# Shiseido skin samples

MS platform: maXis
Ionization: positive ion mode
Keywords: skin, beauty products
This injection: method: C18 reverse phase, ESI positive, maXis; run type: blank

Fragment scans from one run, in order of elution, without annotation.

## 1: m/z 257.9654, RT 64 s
[127.070,0.42]
[133.888,0.13]
[189.968,0.71]
[197.080,0.62]
[198.890,0.74]
[202.913,1.00]
[221.904,0.76]
[234.954,0.29]
[238.955,0.58]
[239.146,0.82]
[240.993,0.09]
[248.934,0.52]

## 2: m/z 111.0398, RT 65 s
[87.002,0.43]
[88.023,0.60]
[91.024,0.35]
[97.034,1.00]
[100.031,0.30]
[111.042,0.24]

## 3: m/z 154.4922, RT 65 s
[107.996,0.32]
[115.972,0.30]
[118.980,0.09]
[130.994,0.11]
[136.956,0.42]
[142.986,1.00]

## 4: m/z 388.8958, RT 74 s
[256.876,0.22]
[274.898,0.50]
[296.849,0.35]
[298.845,0.26]
[314.849,0.27]
[316.847,0.25]
[320.891,0.49]
[328.879,0.33]
[350.860,0.24]
[359.249,0.32]
[368.880,0.61]
[370.882,0.34]
[387.267,0.24]
[388.890,1.00]

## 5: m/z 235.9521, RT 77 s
[158.924,0.80]
[173.930,0.58]
[176.922,0.67]
[198.932,0.67]
[200.919,0.58]
[201.036,1.00]
[207.055,0.90]
[216.927,0.57]
[216.955,0.50]
[217.037,0.41]
[219.136,0.50]
[225.043,0.68]

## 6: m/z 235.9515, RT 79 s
[163.026,0.48]
[188.985,0.43]
[198.933,0.54]
[199.929,0.37]
[200.919,0.31]
[207.050,0.32]
[208.926,0.55]
[214.798,0.09]
[216.942,1.00]
[218.898,0.30]
[219.053,0.94]
[227.256,0.08]
[235.951,0.23]

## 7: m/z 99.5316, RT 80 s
[80.995,0.40]
[88.018,0.76]
[88.107,0.21]
[91.060,0.05]
[97.028,1.00]

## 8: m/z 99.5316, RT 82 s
[79.001,0.16]
[79.017,1.00]
[88.025,0.66]
[89.018,0.23]
[91.023,0.28]
[97.032,0.56]

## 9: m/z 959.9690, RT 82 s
[261.875,0.01]
[489.904,0.05]
[500.123,0.01]
[675.916,0.04]
[726.587,0.04]
[817.174,0.04]
[826.099,0.04]
[870.885,0.07]
[875.277,0.10]
[949.452,0.02]
[958.050,0.05]
[959.969,1.00]

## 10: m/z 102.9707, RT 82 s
[84.959,1.00]
[88.023,0.29]
[97.028,0.22]
[102.967,0.13]

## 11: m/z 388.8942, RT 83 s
[236.875,0.22]
[296.833,0.25]
[307.347,0.25]
[316.852,0.34]
[332.873,0.20]
[335.905,0.20]
[350.381,0.28]
[350.884,0.21]
[354.879,0.22]
[359.245,0.27]
[370.880,0.40]
[383.943,0.25]
[386.893,0.29]
[388.890,1.00]

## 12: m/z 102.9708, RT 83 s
[79.018,0.15]
[84.961,1.00]
[84.989,0.13]

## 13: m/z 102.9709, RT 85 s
[84.961,0.56]
[97.028,1.00]
[102.970,0.62]

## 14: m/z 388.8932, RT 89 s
[263.893,0.30]
[282.884,0.26]
[289.171,0.38]
[292.906,0.40]
[299.888,0.28]
[316.850,0.43]
[338.907,0.43]
[350.872,0.29]
[352.872,0.42]
[362.363,0.29]
[368.902,0.46]
[370.888,0.66]
[385.287,0.28]
[388.890,1.00]

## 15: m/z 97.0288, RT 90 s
[97.007,1.00]
[97.029,0.13]

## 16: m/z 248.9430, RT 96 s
[95.084,0.41]
[117.081,0.33]
[158.926,0.76]
[164.924,0.51]
[172.964,0.37]
[181.978,0.29]
[194.944,0.32]
[195.032,0.33]
[214.921,0.37]
[221.926,0.44]
[228.074,0.37]
[229.909,0.48]
[239.936,1.00]
[247.162,0.29]

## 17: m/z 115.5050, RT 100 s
[96.995,0.27]
[97.495,0.22]
[106.499,1.00]
[111.481,0.31]
[115.501,0.25]

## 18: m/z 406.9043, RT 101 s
[232.932,1.00]
[283.352,0.44]
[326.920,0.46]
[352.871,0.63]
[354.149,0.66]
[358.863,0.48]
[360.379,0.44]
[362.813,0.47]
[368.872,0.47]
[385.885,0.46]
[388.862,0.53]
[388.909,0.51]
[391.889,0.52]
[406.901,0.52]

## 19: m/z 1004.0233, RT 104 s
[84.077,0.08]
[86.908,0.07]
[528.950,0.08]
[650.704,0.08]
[748.886,0.08]
[771.672,0.07]
[813.167,0.07]
[881.955,0.09]
[901.998,0.15]
[922.006,0.08]
[944.000,1.00]
[945.014,0.33]
[945.081,0.07]
[945.971,0.06]

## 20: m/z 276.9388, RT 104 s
[212.922,1.00]
[217.941,0.18]
[230.928,0.27]
[234.949,0.66]
[234.976,0.20]
[240.934,0.22]
[242.964,0.18]
[243.953,0.23]
[252.965,0.37]
[257.969,0.44]
[258.902,0.19]
[260.917,0.22]
[266.954,0.90]
[269.936,0.28]

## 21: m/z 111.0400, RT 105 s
[79.015,0.88]
[87.868,0.58]
[88.022,0.86]
[96.010,1.00]
[97.029,0.88]
[99.015,0.71]
[109.040,0.91]

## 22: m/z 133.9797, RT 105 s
[125.473,0.11]
[125.970,0.30]
[133.982,1.00]

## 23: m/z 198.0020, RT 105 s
[120.019,0.53]
[155.071,0.41]
[158.047,0.28]
[174.972,0.44]
[174.991,0.51]
[175.954,0.23]
[176.994,0.43]
[178.985,0.45]
[179.010,0.13]
[181.086,0.41]
[184.957,0.49]
[192.982,1.00]
[195.996,0.44]

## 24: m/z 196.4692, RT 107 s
[138.986,0.24]
[140.969,0.43]
[145.035,0.25]
[148.977,0.38]
[157.000,0.32]
[158.967,0.27]
[172.977,0.30]
[174.981,1.00]
[176.981,0.71]
[178.984,0.28]
[179.878,0.31]
[184.960,0.40]
[192.989,0.31]
[194.941,0.27]

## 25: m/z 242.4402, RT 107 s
[108.981,0.45]
[109.100,0.32]
[175.936,0.34]
[181.079,0.32]
[187.903,0.41]
[193.955,0.49]
[200.945,0.58]
[202.951,0.46]
[203.923,0.34]
[215.913,0.57]
[222.118,0.45]
[222.918,0.41]
[230.932,0.83]
[240.931,1.00]

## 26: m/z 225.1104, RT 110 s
[103.077,0.38]
[181.064,0.08]
[182.935,0.27]
[184.968,0.55]
[193.939,0.40]
[197.970,0.49]
[200.944,0.71]
[202.982,0.11]
[207.098,0.23]
[209.114,0.31]
[214.122,0.41]
[219.955,0.48]
[225.111,1.00]

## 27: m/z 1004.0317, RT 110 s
[455.786,0.10]
[556.214,0.10]
[676.765,0.11]
[706.726,0.08]
[789.977,0.09]
[871.633,0.15]
[883.504,0.09]
[899.064,0.08]
[902.989,0.06]
[922.028,0.06]
[943.987,1.00]
[945.008,0.30]
[945.989,0.09]
[961.151,0.08]

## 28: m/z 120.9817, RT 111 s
[84.960,1.00]
[88.026,0.02]
[101.985,0.02]
[102.969,0.43]
[120.980,0.34]

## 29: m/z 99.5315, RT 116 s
[79.019,0.53]
[87.008,0.14]
[88.024,0.93]
[97.029,1.00]

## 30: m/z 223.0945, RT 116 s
[185.962,0.05]
[186.969,0.07]
[187.837,0.14]
[189.232,0.03]
[203.964,0.11]
[211.944,0.14]
[215.022,0.06]
[223.095,1.00]

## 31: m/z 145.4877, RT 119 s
[88.955,0.18]
[96.992,0.09]
[97.960,0.22]
[99.080,0.23]
[115.961,0.15]
[116.962,0.18]
[117.988,0.15]
[124.974,0.80]
[128.020,0.19]
[133.980,1.00]
[134.946,0.16]
[141.020,0.14]
[142.987,0.51]

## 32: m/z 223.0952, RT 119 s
[127.042,0.06]
[157.970,0.04]
[171.127,0.02]
[173.939,0.07]
[192.939,0.05]
[206.978,0.07]
[211.037,0.06]
[217.213,0.01]
[218.006,0.01]
[223.092,1.00]

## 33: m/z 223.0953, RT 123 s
[153.061,0.15]
[167.055,0.09]
[172.968,0.11]
[177.053,0.13]
[183.071,0.05]
[198.957,0.10]
[200.950,0.15]
[210.948,0.14]
[215.018,0.09]
[223.095,1.00]

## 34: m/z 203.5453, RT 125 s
[109.077,0.20]
[133.023,0.20]
[139.041,0.34]
[151.021,0.21]
[159.103,0.16]
[160.990,0.26]
[166.966,0.21]
[184.968,1.00]
[185.931,0.18]
[192.033,0.24]
[194.994,0.22]
[197.012,0.20]
[200.948,0.18]
[201.041,0.18]

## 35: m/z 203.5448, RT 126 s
[133.986,0.36]
[139.042,0.28]
[148.981,0.26]
[149.980,0.23]
[151.036,0.19]
[162.016,0.24]
[166.960,0.27]
[175.932,0.34]
[178.985,0.18]
[184.971,1.00]
[185.964,0.35]
[186.011,0.25]
[186.970,0.34]
[197.013,0.27]

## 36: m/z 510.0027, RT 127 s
[200.933,0.09]
[402.683,0.11]
[407.319,0.11]
[412.778,0.10]
[420.829,0.16]
[451.486,0.18]
[472.824,0.09]
[474.829,0.12]
[492.779,0.10]
[493.798,0.10]
[498.491,0.51]
[500.491,0.16]
[507.503,1.00]
[508.003,0.16]

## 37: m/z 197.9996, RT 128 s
[115.075,0.26]
[147.096,0.09]
[152.951,0.20]
[156.974,0.37]
[170.966,0.23]
[174.982,0.90]
[175.062,0.33]
[175.956,0.21]
[181.989,0.30]
[188.955,0.17]
[194.983,0.17]
[198.003,1.00]

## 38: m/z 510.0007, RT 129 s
[157.051,0.41]
[255.089,0.30]
[319.939,0.31]
[330.041,0.32]
[337.955,0.31]
[342.914,0.37]
[451.493,0.43]
[453.966,0.31]
[484.804,0.38]
[498.490,0.95]
[498.989,0.51]
[506.825,0.42]
[507.493,0.75]
[508.003,1.00]

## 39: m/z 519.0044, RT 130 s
[252.983,0.17]
[274.081,0.20]
[345.959,0.21]
[350.965,0.21]
[391.018,0.17]
[395.991,0.27]
[415.837,0.18]
[455.117,0.22]
[456.112,0.17]
[479.124,0.27]
[498.497,1.00]
[498.999,0.26]
[504.526,0.24]
[507.505,0.38]

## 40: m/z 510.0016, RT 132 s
[272.891,0.61]
[279.018,0.34]
[300.979,0.46]
[309.345,0.45]
[338.893,0.57]
[356.843,0.40]
[426.773,0.71]
[431.099,0.50]
[436.793,0.47]
[461.903,0.46]
[489.500,0.35]
[498.492,1.00]
[507.489,0.66]
[508.005,0.80]

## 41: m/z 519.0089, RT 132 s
[95.016,0.29]
[229.001,0.26]
[238.953,0.25]
[305.870,0.37]
[324.814,0.25]
[353.803,0.24]
[403.196,0.30]
[438.363,0.38]
[442.880,0.26]
[499.867,0.25]
[502.225,0.25]
[507.495,1.00]
[507.999,0.33]
[510.002,0.34]

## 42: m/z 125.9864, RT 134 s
[84.958,1.00]
[88.954,0.40]
[89.961,0.51]
[99.002,0.29]
[102.971,0.43]
[106.992,0.26]
[107.970,0.09]
[109.101,0.35]
[116.983,0.05]
[119.006,0.28]

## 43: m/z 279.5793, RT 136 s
[125.059,0.57]
[165.005,0.47]
[179.141,0.41]
[185.081,0.80]
[211.954,0.43]
[219.065,0.47]
[223.053,0.81]
[239.937,0.72]
[259.068,1.00]
[268.059,0.83]
[269.921,0.66]
[270.048,0.42]
[277.039,0.48]
[277.077,0.41]

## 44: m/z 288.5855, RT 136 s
[137.059,0.42]
[178.174,0.46]
[185.081,0.96]
[195.904,0.42]
[210.951,0.37]
[211.879,0.37]
[211.995,0.46]
[221.918,0.34]
[248.931,0.51]
[261.070,0.47]
[268.069,1.00]
[270.002,0.37]
[277.053,0.34]
[277.081,0.56]

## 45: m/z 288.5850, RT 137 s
[113.060,0.20]
[142.027,0.21]
[186.082,0.31]
[237.026,0.26]
[239.990,0.24]
[243.024,0.23]
[251.915,0.24]
[254.882,0.21]
[259.064,0.51]
[268.072,1.00]
[271.892,0.24]
[272.916,0.20]
[276.075,0.25]
[277.070,0.80]

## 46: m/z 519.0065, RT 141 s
[244.078,0.25]
[247.935,0.24]
[326.047,0.26]
[353.866,0.24]
[365.814,0.28]
[390.391,0.25]
[418.343,0.24]
[429.142,0.26]
[436.062,0.27]
[455.057,0.33]
[480.488,0.27]
[498.490,0.23]
[507.501,1.00]
[517.005,0.25]

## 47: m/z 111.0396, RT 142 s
[74.968,0.18]
[74.993,0.09]
[79.019,0.36]
[87.004,0.44]
[88.023,1.00]
[97.029,0.42]
[99.012,0.37]
[100.010,0.20]

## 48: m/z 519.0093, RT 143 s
[95.011,0.51]
[149.052,0.27]
[266.044,0.21]
[321.927,0.27]
[343.804,0.23]
[350.884,0.28]
[368.960,0.26]
[371.104,0.25]
[442.000,0.21]
[475.127,0.22]
[498.506,1.00]
[503.016,0.25]
[507.498,0.96]
[508.000,0.28]

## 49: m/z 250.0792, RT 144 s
[107.049,0.45]
[133.046,0.51]
[164.011,0.37]
[165.118,0.52]
[170.926,0.70]
[172.963,0.35]
[182.931,0.43]
[191.938,0.38]
[193.064,0.65]
[201.017,0.47]
[214.917,0.84]
[230.929,1.00]
[232.926,0.53]
[234.956,0.48]

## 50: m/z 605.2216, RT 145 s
[171.103,0.13]
[245.026,0.10]
[303.086,0.09]
[344.386,0.12]
[349.898,0.14]
[349.927,0.11]
[398.456,0.10]
[410.320,0.14]
[520.803,0.11]
[564.761,0.10]
[569.508,0.10]
[574.770,0.11]
[584.799,0.17]
[605.224,1.00]

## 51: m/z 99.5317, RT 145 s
[79.017,1.00]
[88.025,0.60]
[97.008,0.20]
[97.029,0.39]

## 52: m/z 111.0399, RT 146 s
[82.994,0.50]
[87.006,0.59]
[88.022,1.00]
[97.032,0.45]
[108.962,0.33]

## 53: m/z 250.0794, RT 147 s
[107.049,0.28]
[171.083,0.11]
[175.945,0.08]
[177.003,0.10]
[184.054,0.10]
[185.900,0.08]
[193.064,0.11]
[201.009,0.08]
[213.922,0.08]
[222.945,0.09]
[232.929,0.08]
[237.022,0.14]
[239.939,0.08]
[250.080,1.00]

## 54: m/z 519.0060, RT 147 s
[225.933,0.25]
[255.084,0.25]
[321.936,0.23]
[356.089,0.32]
[394.105,0.23]
[446.835,0.27]
[453.956,0.36]
[472.805,0.33]
[498.492,0.60]
[499.004,0.26]
[507.498,1.00]
[509.992,0.41]
[517.014,0.32]
[519.005,0.39]

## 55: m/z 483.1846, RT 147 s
[290.070,0.10]
[290.902,0.10]
[314.853,0.12]
[356.807,0.12]
[392.834,0.14]
[393.340,0.11]
[428.856,0.30]
[428.965,0.10]
[430.844,0.11]
[446.858,0.30]
[463.929,0.10]
[464.876,0.20]
[465.879,0.16]
[483.180,1.00]

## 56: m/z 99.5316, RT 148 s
[79.018,0.98]
[82.012,0.18]
[87.002,0.30]
[88.023,1.00]
[91.026,0.26]
[97.030,0.40]

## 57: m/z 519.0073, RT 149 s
[160.994,0.23]
[247.927,0.27]
[318.945,0.25]
[322.007,0.22]
[362.986,0.21]
[395.911,0.21]
[435.847,0.23]
[469.982,0.23]
[498.507,0.24]
[498.657,0.28]
[499.002,0.42]
[507.501,1.00]
[507.995,0.40]
[519.012,0.28]

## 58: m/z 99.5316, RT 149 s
[88.024,1.00]
[97.028,0.69]
[97.993,0.17]

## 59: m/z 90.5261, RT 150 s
[88.023,1.00]

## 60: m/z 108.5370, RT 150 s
[87.004,0.37]
[90.527,0.22]
[98.512,1.00]
